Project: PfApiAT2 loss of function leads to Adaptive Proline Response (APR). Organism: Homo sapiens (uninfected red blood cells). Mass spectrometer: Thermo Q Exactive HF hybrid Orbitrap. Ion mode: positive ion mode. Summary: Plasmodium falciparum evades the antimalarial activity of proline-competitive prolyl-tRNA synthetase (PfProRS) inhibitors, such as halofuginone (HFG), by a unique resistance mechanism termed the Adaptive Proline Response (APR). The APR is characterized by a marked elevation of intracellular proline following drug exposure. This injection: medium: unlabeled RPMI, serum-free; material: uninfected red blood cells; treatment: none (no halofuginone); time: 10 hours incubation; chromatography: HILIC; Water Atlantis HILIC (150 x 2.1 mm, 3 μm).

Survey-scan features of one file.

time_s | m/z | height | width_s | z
407 | 214.079 | 2.8e5 | 9 | -
407 | 519.042 | 2.5e5 | 3 | 3
407 | 101.071 | 2.0e6 | 3 | -
407 | 728.520 | 2.4e5 | 4 | 1
407 | 319.166 | 2.0e5 | 6 | -
408 | 422.326 | 6.2e5 | 3 | 1
408 | 128.131 | 4.7e5 | 1 | -
408 | 168.174 | 2.6e5 | 5 | -
408 | 704.521 | 2.5e5 | 3 | 1
408 | 765.584 | 2.3e5 | 2 | 1
408 | 186.213 | 3.4e5 | 7 | -
408 | 128.143 | 2.1e5 | 6 | -
409 | 127.125 | 2.6e5 | 2 | -
409 | 398.326 | 7.2e5 | 3 | 1
409 | 130.050 | 5.9e5 | 4 | -
409 | 181.026 | 4.4e5 | 4 | -
409 | 146.154 | 2.4e5 | 17 | -
409 | 183.024 | 2.4e5 | 4 | -
410 | 184.170 | 4.5e5 | 5 | -
410 | 186.230 | 3.4e5 | 6 | -
410 | 430.374 | 2.6e5 | 4 | 1
410 | 186.228 | 2.4e5 | 4 | -
410 | 371.326 | 7.0e5 | 4 | 1
410 | 174.014 | 2.2e5 | 7 | -
410 | 72.081 | 2.1e5 | 4 | -
411 | 130.050 | 6.6e5 | 5 | -
411 | 776.578 | 3.8e5 | 4 | 1
411 | 386.326 | 4.5e5 | 3 | 1
411 | 125.090 | 3.5e5 | 9 | -
411 | 157.110 | 2.3e5 | 2 | -
411 | 678.505 | 3.5e5 | 3 | 1
412 | 369.084 | 6.4e5 | 9 | -
412 | 301.284 | 5.2e5 | 5 | 1
412 | 774.563 | 4.1e5 | 3 | 1
412 | 210.050 | 3.6e5 | 3 | -
412 | 127.125 | 1.8e6 | 4 | -
412 | 218.100 | 1.5e6 | 3 | 1
412 | 180.138 | 5.4e5 | 4 | -
412 | 533.718 | 2.1e5 | 4 | 3
413 | 196.118 | 3.4e5 | 3 | -
